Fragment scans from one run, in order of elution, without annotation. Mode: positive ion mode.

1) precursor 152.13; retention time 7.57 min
135.0033 ... 100%;
110.9389 ... 52%;
133.9266 ... 34%;
130.9104 ... 25%;
109.0548 ... 17%;
139.8540 ... 15%;
89.9910 ... 15%;
107.0122 ... 14%;
109.9500 ... 12%;
124.0445 ... 11%;
136.9366 ... 5%;
112.0741 ... 5%;
105.0820 ... 4%;
93.0864 ... 3%;
141.9481 ... 2%

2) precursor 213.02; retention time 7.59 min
166.8766 ... 100%;
195.0468 ... 43%;
171.8061 ... 17%;
194.2388 ... 12%;
177.1870 ... 8%;
87.9856 ... 8%;
163.0486 ... 7%;
170.1814 ... 6%;
81.0679 ... 6%;
203.0581 ... 5%;
159.1516 ... 4%;
135.0797 ... 3%;
195.9428 ... 3%;
153.0345 ... 3%;
190.9890 ... 3%;
184.2290 ... 3%;
137.0943 ... 3%;
168.9925 ... 3%;
119.1547 ... 3%;
69.9298 ... 3%;
98.9486 ... 2%;
94.8905 ... 2%;
97.0707 ... 2%;
113.9824 ... 2%

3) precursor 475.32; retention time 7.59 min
249.0697 ... 100%;
317.2632 ... 26%;
424.4016 ... 22%;
376.1841 ... 14%;
457.2170 ... 13%;
401.0017 ... 13%;
466.2543 ... 12%;
438.8272 ... 8%;
314.2828 ... 6%;
394.9449 ... 6%;
370.2322 ... 5%;
285.7521 ... 5%;
376.9055 ... 4%;
417.9188 ... 4%;
369.2946 ... 3%

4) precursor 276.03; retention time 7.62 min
234.8573 ... 100%;
258.9645 ... 36%;
258.0904 ... 35%;
234.1078 ... 24%;
252.7133 ... 23%;
257.0720 ... 22%;
240.9324 ... 15%;
255.2999 ... 11%;
236.1634 ... 8%;
217.1137 ... 7%;
253.2776 ... 6%;
134.1111 ... 4%;
243.8672 ... 3%;
193.0253 ... 3%

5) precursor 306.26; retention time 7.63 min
288.9151 ... 100%;
269.8858 ... 45%;
252.8284 ... 10%;
144.9625 ... 8%;
233.1032 ... 2%;
268.7415 ... 2%

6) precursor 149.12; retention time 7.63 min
73.0319 ... 100%;
121.0250 ... 81%;
131.0656 ... 74%;
104.1379 ... 61%;
103.1010 ... 36%;
136.9329 ... 35%;
131.9570 ... 24%;
129.0597 ... 24%;
107.0768 ... 20%;
105.9167 ... 17%;
91.0751 ... 16%;
84.9444 ... 16%;
107.9958 ... 13%;
92.9218 ... 12%;
91.9499 ... 9%;
121.8704 ... 5%

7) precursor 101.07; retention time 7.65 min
59.0569 ... 100%;
82.9583 ... 44%;
54.9628 ... 14%

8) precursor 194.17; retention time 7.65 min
134.9458 ... 100%;
99.8622 ... 25%;
175.8477 ... 23%;
176.9994 ... 17%;
138.0922 ... 16%;
151.9545 ... 15%;
159.0732 ... 14%;
149.1438 ... 14%;
166.0152 ... 13%;
179.1974 ... 8%;
156.0526 ... 8%;
173.1980 ... 5%;
151.0395 ... 4%;
157.8967 ... 3%;
106.8787 ... 3%;
70.9056 ... 2%

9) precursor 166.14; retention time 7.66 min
148.9837 ... 100%;
148.1014 ... 38%;
124.9230 ... 28%;
124.1024 ... 22%;
120.0071 ... 16%;
126.1147 ... 14%;
122.9909 ... 9%;
144.9609 ... 7%;
138.9059 ... 6%;
107.0762 ... 5%;
115.8397 ... 4%;
83.9510 ... 3%

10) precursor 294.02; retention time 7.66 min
253.0528 ... 100%;
276.2159 ... 19%;
277.1259 ... 10%;
237.0106 ... 9%;
201.0707 ... 8%;
257.9805 ... 7%;
284.8250 ... 7%;
255.8406 ... 6%;
278.8286 ... 6%;
262.3080 ... 4%;
122.9142 ... 4%;
177.1754 ... 4%;
248.2173 ... 4%;
183.0480 ... 3%;
266.2802 ... 3%;
221.0982 ... 3%;
252.0378 ... 3%;
145.9489 ... 3%;
173.0854 ... 2%;
265.1214 ... 2%

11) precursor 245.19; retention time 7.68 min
85.9858 ... 100%;
226.9949 ... 24%;
199.0673 ... 21%;
132.0172 ... 11%;
187.0432 ... 5%;
177.0636 ... 3%;
200.0461 ... 2%

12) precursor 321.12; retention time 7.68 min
261.0421 ... 100%;
303.1401 ... 54%;
274.9274 ... 52%;
285.1784 ... 44%;
156.0576 ... 35%;
201.0837 ... 25%;
279.9714 ... 24%;
303.9894 ... 21%;
248.9144 ... 16%;
191.1610 ... 11%;
109.1129 ... 8%;
257.0354 ... 8%;
267.8125 ... 7%;
234.9290 ... 7%;
286.1695 ... 7%;
232.0317 ... 5%;
176.9650 ... 4%;
298.0404 ... 4%;
250.0279 ... 3%;
237.1206 ... 2%

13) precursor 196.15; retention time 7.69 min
160.9486 ... 100%;
155.0014 ... 76%;
178.9705 ... 62%;
178.1669 ... 58%;
136.9462 ... 15%;
149.9713 ... 12%;
95.1289 ... 11%;
80.8869 ... 11%;
153.9939 ... 10%;
84.0866 ... 8%;
120.9822 ... 8%;
97.1244 ... 7%;
167.9901 ... 7%;
172.8147 ... 5%;
137.9797 ... 5%;
96.0311 ... 4%;
136.0530 ... 4%;
174.9387 ... 4%;
133.0229 ... 3%;
108.9261 ... 3%;
138.9870 ... 3%;
152.1690 ... 3%;
82.0112 ... 2%;
109.9060 ... 2%;
69.1033 ... 2%;
140.1584 ... 2%;
92.8782 ... 2%

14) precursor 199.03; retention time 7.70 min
96.9519 ... 100%;
157.9649 ... 92%;
82.9912 ... 67%;
121.0306 ... 52%;
106.9409 ... 51%;
110.9823 ... 49%;
94.9436 ... 46%;
92.9378 ... 44%;
68.9517 ... 39%;
81.0442 ... 33%;
128.1210 ... 27%;
99.9168 ... 27%;
114.0786 ... 24%;
190.1083 ... 24%;
85.9555 ... 23%;
180.9903 ... 23%;
125.0571 ... 18%;
163.1647 ... 18%;
78.9215 ... 17%;
72.0203 ... 15%;
83.9511 ... 15%;
66.9141 ... 14%;
157.1228 ... 13%;
70.8918 ... 13%;
98.0180 ... 12%;
139.1460 ... 12%;
84.9660 ... 10%;
180.1854 ... 9%;
135.1197 ... 8%;
95.9853 ... 8%;
141.9998 ... 8%;
110.0444 ... 8%;
123.1340 ... 7%;
81.9012 ... 7%;
122.0920 ... 7%;
69.9884 ... 6%

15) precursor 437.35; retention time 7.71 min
391.9912 ... 100%;
390.9849 ... 12%;
419.1964 ... 10%;
419.8263 ... 5%;
343.0655 ... 5%;
428.7529 ... 3%;
281.1877 ... 3%;
398.1125 ... 3%

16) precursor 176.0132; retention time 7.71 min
157.9446 ... 100%;
134.9328 ... 65%;
158.9455 ... 57%;
167.0612 ... 50%;
155.0312 ... 43%;
133.9982 ... 28%;
130.0663 ... 27%;
148.0344 ... 20%;
152.0721 ... 17%;
141.0694 ... 16%;
145.9489 ... 12%;
155.8139 ... 10%;
119.9686 ... 8%;
83.0592 ... 8%;
103.0617 ... 7%;
76.9155 ... 6%;
164.0071 ... 6%;
132.0115 ... 5%;
62.0384 ... 5%;
93.1222 ... 5%;
86.9197 ... 4%;
88.9558 ... 4%;
127.8680 ... 3%;
129.1096 ... 3%;
149.1214 ... 3%;
121.9498 ... 2%

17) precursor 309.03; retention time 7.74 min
268.0532 ... 100%;
262.9858 ... 92%;
291.1131 ... 60%;
290.2242 ... 27%;
249.1404 ... 12%;
266.8802 ... 12%;
288.2966 ... 11%;
300.1151 ... 9%;
277.3066 ... 8%;
253.8831 ... 8%;
193.1483 ... 8%;
264.1391 ... 6%;
113.9939 ... 5%;
272.9919 ... 5%;
292.1233 ... 4%;
111.0317 ... 4%;
222.1700 ... 4%;
251.2110 ... 3%;
242.2148 ... 2%;
258.8649 ... 2%;
90.8687 ... 2%

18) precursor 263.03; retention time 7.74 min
216.9273 ... 100%;
244.9733 ... 11%;
221.0032 ... 4%

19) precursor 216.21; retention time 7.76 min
174.9744 ... 100%;
198.9901 ... 68%;
198.0301 ... 49%;
171.1832 ... 47%;
188.0664 ... 11%;
195.9566 ... 11%;
133.0067 ... 9%;
189.1139 ... 7%;
157.9780 ... 7%;
186.1657 ... 4%;
78.0777 ... 4%;
128.1216 ... 3%;
155.0512 ... 3%;
148.0280 ... 3%

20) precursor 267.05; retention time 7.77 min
249.1023 ... 100%;
220.9170 ... 48%;
225.8290 ... 41%;
224.9270 ... 18%;
243.9008 ... 12%;
99.0741 ... 10%;
211.0336 ... 9%;
195.0809 ... 9%;
250.9874 ... 8%;
102.9343 ... 8%;
231.1522 ... 7%;
239.0471 ... 7%;
156.9902 ... 7%;
166.9994 ... 7%;
213.0162 ... 7%;
231.9468 ... 6%;
245.1940 ... 5%;
137.0387 ... 5%;
192.9025 ... 5%;
138.1221 ... 5%;
100.1086 ... 4%;
94.0373 ... 4%;
217.1300 ... 4%;
247.9449 ... 4%;
181.0292 ... 3%;
155.0529 ... 3%;
147.1183 ... 2%;
228.1244 ... 2%

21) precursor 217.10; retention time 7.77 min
143.9886 ... 100%;
171.0710 ... 20%;
199.0458 ... 19%;
173.1095 ... 15%;
174.8981 ... 11%;
208.1003 ... 8%;
200.1423 ... 8%;
127.0793 ... 7%;
154.8931 ... 6%;
73.0901 ... 6%;
98.9508 ... 6%;
175.9841 ... 6%;
132.0248 ... 3%;
145.0391 ... 3%;
172.0350 ... 3%;
167.0599 ... 3%;
135.0346 ... 2%

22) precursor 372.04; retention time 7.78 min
258.9886 ... 100%;
330.9282 ... 67%;
240.9004 ... 51%;
129.0445 ... 44%;
259.9772 ... 40%;
353.0819 ... 34%;
327.0730 ... 25%;
130.0805 ... 25%;
337.1250 ... 25%;
362.6643 ... 23%;
219.9803 ... 18%;
325.9271 ... 14%;
349.6851 ... 14%;
147.1512 ... 12%;
207.1485 ... 10%;
177.1215 ... 9%;
355.1464 ... 8%;
354.1608 ... 7%;
110.9165 ... 6%;
283.8665 ... 5%;
324.7216 ... 4%;
232.7782 ... 3%;
329.9479 ... 3%

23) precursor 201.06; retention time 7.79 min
183.1109 ... 100%;
159.9451 ... 55%;
158.9405 ... 26%;
128.9945 ... 20%;
192.0151 ... 19%;
83.0138 ... 16%;
141.0213 ... 12%;
95.0273 ... 10%;
114.0352 ... 10%;
184.0214 ... 9%;
165.0127 ... 6%;
141.9717 ... 6%;
80.9778 ... 6%;
119.0593 ... 5%;
107.0682 ... 5%;
168.9897 ... 5%;
113.0745 ... 5%;
110.8712 ... 4%;
172.2092 ... 4%;
67.0133 ... 4%;
127.0725 ... 3%;
102.0305 ... 3%;
93.9887 ... 3%

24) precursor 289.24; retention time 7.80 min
247.9293 ... 100%;
270.9455 ... 100%;
242.9288 ... 46%;
231.1602 ... 39%;
159.1366 ... 33%;
200.0751 ... 31%;
145.1736 ... 27%;
195.0116 ... 24%;
271.9381 ... 17%;
280.0823 ... 17%;
255.8439 ... 13%;
217.0336 ... 12%;
227.2055 ... 11%;
280.8694 ... 10%;
215.9448 ... 9%;
246.8706 ... 9%;
245.2025 ... 7%;
190.8796 ... 6%;
182.1100 ... 6%;
163.1170 ... 6%;
221.1105 ... 5%;
232.0381 ... 5%;
274.8899 ... 5%

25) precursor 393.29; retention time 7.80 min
150.0220 ... 100%;
148.9874 ... 95%;
375.9849 ... 49%;
151.0070 ... 46%;
167.8927 ... 39%;
277.9064 ... 30%;
280.2040 ... 29%;
375.2076 ... 29%;
303.9577 ... 26%;
262.8690 ... 20%;
261.9606 ... 18%;
308.9521 ... 16%;
322.1177 ... 16%;
337.3359 ... 15%;
169.1294 ... 14%;
357.2141 ... 13%;
289.7136 ... 12%;
279.0966 ... 11%;
358.1371 ... 9%;
338.2787 ... 8%;
308.0400 ... 7%;
352.1483 ... 7%;
354.9863 ... 6%;
286.9537 ... 5%;
261.1094 ... 5%;
339.1220 ... 5%;
143.1147 ... 4%;
167.2145 ... 4%;
346.9444 ... 3%;
223.1667 ... 2%

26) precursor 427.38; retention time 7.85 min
269.0520 ... 100%;
287.1726 ... 48%;
128.9283 ... 35%;
345.8694 ... 14%;
409.2708 ... 10%;
418.5098 ... 9%;
381.0840 ... 6%;
410.2258 ... 5%;
274.0580 ... 4%;
148.9180 ... 3%;
251.3151 ... 3%;
146.8434 ... 2%;
387.9523 ... 2%

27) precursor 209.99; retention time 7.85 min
193.0357 ... 100%;
168.8239 ... 79%;
154.1017 ... 43%;
192.0572 ... 28%;
191.0696 ... 27%;
200.9934 ... 21%;
194.1801 ... 18%;
189.1102 ... 13%;
165.0604 ... 9%;
126.1538 ... 9%;
181.1721 ... 9%;
151.0686 ... 8%;
162.9986 ... 8%;
164.0876 ... 6%;
152.1368 ... 6%;
173.9358 ... 5%;
127.1578 ... 5%;
175.2021 ... 4%;
135.1213 ... 4%;
168.0251 ... 4%;
186.8328 ... 3%;
141.9744 ... 3%;
121.9581 ... 2%;
83.9508 ... 2%;
161.9425 ... 2%

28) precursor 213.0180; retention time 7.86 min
172.9161 ... 100%;
196.0098 ... 82%;
157.9582 ... 53%;
168.0371 ... 38%;
197.1060 ... 35%;
87.9284 ... 22%;
186.1897 ... 18%;
193.1333 ... 14%;
81.0362 ... 13%;
171.9198 ... 11%;
161.1506 ... 9%;
170.8647 ... 8%;
144.9912 ... 7%;
131.1646 ... 6%;
178.7875 ... 6%;
187.1311 ... 5%;
75.9520 ... 5%;
119.9686 ... 4%;
81.8757 ... 3%

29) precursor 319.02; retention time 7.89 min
301.1675 ... 100%;
277.8433 ... 87%;
273.0198 ... 71%;
166.0461 ... 34%;
300.1292 ... 28%;
231.2333 ... 22%;
259.1197 ... 20%;
277.0624 ... 19%;
295.7409 ... 17%;
283.1731 ... 16%;
261.1890 ... 15%;
201.0934 ... 14%;
205.1228 ... 10%;
298.0877 ... 10%;
169.9143 ... 8%;
198.8712 ... 7%

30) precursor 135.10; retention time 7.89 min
88.8934 ... 100%;
72.9025 ... 63%;
116.9528 ... 53%;
107.0449 ... 12%;
118.0295 ... 2%;
63.0324 ... 2%

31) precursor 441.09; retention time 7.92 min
376.9453 ... 100%;
405.1618 ... 86%;
432.2408 ... 73%;
394.9192 ... 62%;
422.9761 ... 43%;
396.4705 ... 37%;
422.2693 ... 36%;
431.2216 ... 32%;
257.2155 ... 24%;
399.1631 ... 21%;
417.6753 ... 21%;
366.6677 ... 19%;
283.1426 ... 17%;
397.1463 ... 15%;
406.0284 ... 15%;
300.9956 ... 12%;
227.0383 ... 10%;
423.8643 ... 10%;
323.0004 ... 10%;
269.1300 ... 9%;
249.8700 ... 8%;
403.0491 ... 4%;
346.7500 ... 4%;
393.3333 ... 3%;
163.8333 ... 3%;
400.3333 ... 2%

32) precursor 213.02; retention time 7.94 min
166.9113 ... 100%;
195.0583 ... 70%;
171.9105 ... 24%;
163.1203 ... 18%;
196.2019 ... 14%;
88.0957 ... 14%;
180.9825 ... 13%;
177.1531 ... 10%;
170.1133 ... 10%;
151.1800 ... 9%;
95.0811 ... 7%;
194.1443 ... 6%;
128.0705 ... 6%;
135.0484 ... 6%;
185.0131 ... 5%;
67.0615 ... 4%;
181.9889 ... 4%;
120.1414 ... 4%;
197.2370 ... 3%;
119.1025 ... 3%;
80.9886 ... 3%;
171.0733 ... 3%;
169.0019 ... 3%;
174.8936 ... 3%;
192.1981 ... 2%

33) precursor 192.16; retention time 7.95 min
150.8727 ... 100%;
119.0886 ... 57%;
149.8336 ... 47%;
149.0672 ... 21%;
174.0219 ... 14%;
145.9874 ... 4%;
165.0340 ... 3%;
135.9580 ... 3%;
146.9048 ... 2%;
116.0900 ... 2%

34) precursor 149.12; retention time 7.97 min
72.9105 ... 100%;
116.9701 ... 73%;
130.9249 ... 66%

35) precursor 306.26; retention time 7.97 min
288.9316 ... 100%;
269.7069 ... 29%;
144.9072 ... 9%;
253.0112 ... 4%;
270.8931 ... 3%

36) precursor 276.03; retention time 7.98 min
234.7711 ... 100%;
239.9012 ... 54%;
233.8844 ... 23%;
258.2254 ... 17%;
222.9116 ... 9%;
225.1258 ... 8%;
257.1386 ... 7%;
198.0735 ... 7%;
259.2509 ... 6%;
247.2308 ... 6%;
203.0157 ... 6%;
256.1806 ... 5%;
220.0354 ... 4%;
175.9968 ... 4%;
237.9076 ... 4%;
181.0267 ... 4%;
215.1775 ... 4%;
252.9038 ... 4%;
239.2677 ... 4%;
192.2318 ... 4%;
135.1165 ... 3%;
241.2934 ... 3%;
219.1700 ... 3%;
244.2417 ... 3%;
266.9993 ... 2%;
258.7501 ... 2%;
231.0265 ... 2%;
156.0484 ... 2%;
251.8602 ... 2%

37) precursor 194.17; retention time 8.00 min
148.9603 ... 100%;
134.9825 ... 59%;
151.8424 ... 49%;
166.0733 ... 21%;
100.0070 ... 17%;
133.8687 ... 13%;
170.9445 ... 11%;
137.9423 ... 11%;
159.1456 ... 11%;
179.1864 ... 7%;
148.0734 ... 7%;
186.9312 ... 6%;
176.0754 ... 6%;
177.0872 ... 6%;
71.9978 ... 6%;
190.2224 ... 5%;
151.0744 ... 4%;
164.0024 ... 3%;
149.9055 ... 3%;
94.9529 ... 3%;
175.0029 ... 3%

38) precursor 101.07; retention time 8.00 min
58.8886 ... 100%;
82.9738 ... 62%;
74.0302 ... 34%;
73.0303 ... 21%;
83.9893 ... 14%;
72.0866 ... 13%

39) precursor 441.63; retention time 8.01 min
377.1081 ... 100%;
282.9836 ... 59%;
395.0012 ... 58%;
421.0556 ... 50%;
295.0948 ... 42%;
305.0955 ... 16%;
185.9661 ... 15%;
399.9353 ... 14%;
313.0883 ... 14%;
379.3088 ... 12%;
413.8215 ... 12%;
287.2101 ... 10%;
311.0733 ... 9%;
324.3285 ... 9%;
215.0070 ... 8%;
327.9932 ... 8%;
350.8229 ... 8%;
129.0134 ... 7%;
410.2886 ... 6%;
153.1269 ... 6%;
396.0454 ... 5%;
422.7715 ... 5%;
412.7178 ... 5%;
424.1899 ... 5%;
269.1994 ... 5%;
361.0396 ... 5%;
251.0335 ... 4%;
284.8808 ... 4%;
309.6667 ... 2%

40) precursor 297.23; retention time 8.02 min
149.0593 ... 100%;
279.2565 ... 43%;
255.7656 ... 35%;
252.0123 ... 13%;
254.8102 ... 10%;
261.0888 ... 8%;
285.1582 ... 5%;
254.1298 ... 4%;
280.0284 ... 3%;
195.9507 ... 3%;
251.2226 ... 3%;
171.0699 ... 2%

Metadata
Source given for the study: sea water
Instrument: TSQ Vantage (Thermo Scientific)
Method: reverse phase LC, TSQ Vantage SRM, ESI
Setting: coastal bay, surface water
Material: surface seawater
Project: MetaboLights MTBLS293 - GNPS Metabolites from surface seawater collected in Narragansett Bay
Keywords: sea water
